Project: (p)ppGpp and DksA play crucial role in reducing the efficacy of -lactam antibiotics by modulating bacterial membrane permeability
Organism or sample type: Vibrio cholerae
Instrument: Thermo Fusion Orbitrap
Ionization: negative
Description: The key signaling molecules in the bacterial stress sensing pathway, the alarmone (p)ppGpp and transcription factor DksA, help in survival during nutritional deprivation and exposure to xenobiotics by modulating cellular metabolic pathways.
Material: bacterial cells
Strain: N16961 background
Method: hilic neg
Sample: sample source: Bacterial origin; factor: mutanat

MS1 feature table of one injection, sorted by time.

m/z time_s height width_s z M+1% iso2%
107.0249 797 6.5e3 93 - - -
135.0310 797 4.7e3 60 - - -
494.9579 799 4.4e3 132 - - -
98.9667 803 4.9e4 11 - - -
158.9700 803 3.0e4 116 - - -
122.0358 803 6.4e3 107 - - -
262.9553 803 5.2e3 204 - - -
129.0556 804 4.0e4 19 - - -
180.8400 804 8.0e3 60 - - -
151.0511 804 5.3e3 295 - - -
125.8995 804 4.5e3 64 - - -
352.2131 806 4.8e3 54 - - -
220.7929 806 4.4e3 23 - - -
215.0328 806 4.4e3 66 - - -
162.9398 808 5.1e3 322 - - -
372.8314 810 4.9e3 11 - - -
590.8143 810 4.7e3 39 - - -
133.9496 810 4.6e3 59 - - -
127.0011 811 4.0e4 49 - - -
506.7481 811 6.0e3 115 - - -
126.0307 811 4.5e3 19 - - -
295.9066 813 5.2e3 62 - - -
139.0511 813 5.1e3 28 - - -
492.8555 813 4.9e3 214 - - -
622.7501 813 4.8e3 11 - - -
127.0763 815 5.2e3 156 - - -
101.0242 817 4.1e4 11 - - -
187.0098 820 7.1e3 114 - - -
85.0041 820 6.4e3 51 - - -
108.0206 820 6.2e3 325 - - -
296.9189 820 5.3e3 32 - - -
624.7465 820 5.0e3 67 - - -
143.9784 820 5.0e3 263 - - -
406.9495 820 4.7e3 54 - - -
155.0461 822 6.0e3 176 - - -
199.0976 822 4.8e3 76 - - -
270.2158 824 5.4e3 266 - - -
152.0464 824 4.5e3 33 - - -
101.0242 825 4.0e4 12 - - -
566.7877 829 8.0e3 103 - - -
320.7469 829 5.6e3 19 - - -
378.8856 829 5.4e3 96 - - -
375.2486 829 5.3e3 249 - - -
75.0086 831 2.9e4 100 - - -
184.9943 831 6.3e3 146 - - -
378.9045 831 5.3e3 111 - - -
452.8930 831 4.7e3 29 - - -
434.8648 831 4.5e3 83 - - -
486.8900 831 4.4e3 26 - - -
392.8803 832 2.9e4 689 - - -
87.0198 832 6.1e3 44 - - -
134.0471 834 3.8e4 151 - - -
151.0610 834 8.5e3 249 - - -
514.8186 834 5.9e3 96 - - -
120.9276 834 5.6e3 12 - - -
123.0086 834 5.5e3 76 - - -
173.0818 834 5.1e3 143 - - -
322.7442 834 4.7e3 21 - - -
346.9283 834 4.6e3 29 - - -
590.8140 834 4.5e3 40 - - -
128.9594 838 6.1e3 43 - - -
158.0821 839 5.9e3 179 - - -
336.7782 839 5.1e3 57 - - -
129.0555 841 3.6e4 36 - - -
136.9414 841 5.3e3 268 - - -
622.7499 843 4.7e3 14 - - -
211.1340 843 4.6e3 70 - - -
344.8487 844 9.2e3 21 - - -
524.7716 846 5.4e3 101 - - -
604.7823 846 4.4e3 10 - - -
75.0086 848 3.2e4 19 - - -
526.8345 848 4.9e3 33 - - -
199.1340 850 1.1e4 64 - - -
98.9667 851 4.7e4 9 - - -
150.9479 853 4.6e3 45 - - -
540.7456 855 7.5e3 103 - - -
246.8716 855 7.0e3 50 - - -
428.8569 855 5.9e3 100 - - -
161.9445 855 5.0e3 52 - - -
534.8480 855 5.0e3 33 - - -
402.7555 857 4.4e3 54 - - -
213.1860 857 4.4e3 59 - - -
473.2183 860 4.7e3 26 - - -
484.8420 862 6.5e3 137 - - -
346.9283 862 4.5e3 26 - - -
101.0242 863 4.5e4 66 - - -
384.8672 863 1.7e4 584 - - -
326.1108 865 6.0e3 103 - - -
624.7466 865 5.4e3 81 - - -
468.8679 867 7.4e3 53 - - -
530.7927 867 5.2e3 103 - - -
630.8202 867 4.4e3 17 - - -
458.9096 869 4.6e3 89 - - -
426.8777 869 4.4e3 52 - - -
143.0712 870 3.8e4 79 1 10 -
130.0508 870 6.1e3 538 - - -
114.0559 870 5.4e3 265 - - -
256.9662 870 5.1e3 19 - - -
390.2946 870 4.9e3 128 - - -
158.0902 870 4.7e3 28 - - -
202.0263 872 1.1e4 353 - - -
438.8681 872 5.2e3 91 - - -
232.8374 872 4.5e3 16 - - -
382.8865 874 5.1e3 33 - - -
306.8534 876 4.5e3 109 - - -
304.8562 877 7.0e3 49 - - -
394.8784 879 1.0e4 522 - - -
664.7647 879 5.1e3 14 - - -
215.0328 881 5.5e3 37 - - -
152.0464 881 5.0e3 69 - - -
348.7863 881 4.6e3 50 - - -
410.9099 881 4.6e3 16 - - -
380.8895 883 4.8e3 54 - - -
98.9667 884 4.9e4 18 - - -
202.9874 884 1.3e4 434 - - -
522.7795 884 6.0e3 91 - - -
227.9829 884 4.6e3 105 - - -
490.7742 884 4.5e3 102 - - -
372.8312 886 4.9e3 78 - - -
173.0818 886 4.6e3 72 - - -
83.0249 888 3.5e4 447 - - -
604.7825 888 4.6e3 30 - - -
240.7982 892 4.5e3 19 - - -
112.0038 895 5.3e3 14 - - -
218.0065 897 1.2e4 368 - - -
184.9943 897 4.6e3 60 - - -
410.9100 900 5.1e3 94 - - -
78.9588 900 4.5e3 145 - - -
590.8143 900 4.5e3 18 - - -
177.0920 902 5.5e3 72 - - -
220.9960 902 4.7e3 32 - - -
338.7755 902 4.6e3 35 - - -
147.0298 902 4.4e3 32 - - -
312.9269 904 5.6e3 77 - - -
164.0352 904 4.7e3 140 - - -
135.0310 904 4.5e3 50 - - -
134.0471 906 3.5e4 32 - - -
103.0399 906 7.4e3 304 - - -
172.1059 907 5.5e3 384 - - -
410.8262 907 5.2e3 23 - - -
140.0351 909 4.7e3 176 - - -
232.8375 909 4.7e3 26 - - -
107.0249 911 4.7e3 97 - - -
490.7743 913 5.1e3 21 - - -
396.9801 915 5.6e3 21 - - -
127.0011 916 3.9e4 86 - - -
446.7634 916 4.9e3 35 - - -
426.8007 916 4.8e3 48 - - -
83.0249 918 2.8e4 11 - - -
396.8577 918 5.4e3 127 - - -
120.9276 918 5.0e3 88 - - -
550.8696 918 4.9e3 40 - - -
215.0328 918 4.6e3 128 - - -
128.0352 920 1.6e4 290 - - -
101.0242 922 4.5e4 38 - - -
550.7958 922 4.4e3 21 - - -
127.0763 923 6.1e3 124 - - -
566.7695 923 5.3e3 90 - - -
174.9924 925 3.7e4 129 - - -
141.0919 925 5.1e3 257 - - -
382.8865 929 4.9e3 102 - - -
134.0471 930 3.6e4 24 - - -
534.8481 930 5.6e3 42 - - -
588.7515 930 5.1e3 14 - - -
434.8648 930 5.0e3 48 - - -
169.0617 930 4.6e3 19 - - -
110.8991 932 3.3e4 7 - - -
506.8886 932 7.8e3 63 - - -
272.9697 932 5.3e3 167 - - -
111.0086 932 4.6e3 87 - - -
171.1026 934 3.8e4 610 - - -
153.0304 934 7.0e3 158 - - -
274.8542 934 4.5e3 16 - - -
522.7795 936 5.4e3 22 - - -
129.0556 937 4.1e4 96 - - -
494.9579 939 5.3e3 117 - - -
227.1653 939 4.4e3 29 - - -
156.0050 941 5.2e3 36 - - -
558.8924 944 4.7e3 155 - - -
123.0198 946 4.7e3 198 - - -
624.7465 946 4.6e3 89 - - -
388.9129 948 6.7e3 123 - - -
140.0351 948 5.2e3 41 - - -
85.0293 951 5.6e3 161 - - -
130.9571 951 4.8e3 185 - - -
135.0310 951 4.6e3 72 - - -
310.9345 953 2.6e4 605 - - -
318.8644 953 4.5e3 38 - - -
426.8008 953 4.4e3 33 - - -
296.9189 953 4.4e3 54 - - -
202.0288 955 5.3e3 311 - - -
510.9344 955 5.1e3 55 - - -
112.0232 955 4.6e3 275 - - -
490.7742 956 4.6e3 29 - - -
170.9021 958 5.4e3 195 - - -
98.0246 962 3.1e4 348 - - -
125.0355 962 1.0e4 436 - - -
123.0086 962 5.5e3 78 - - -
125.8992 962 4.9e3 53 - - -
101.0242 963 4.7e4 21 - - -
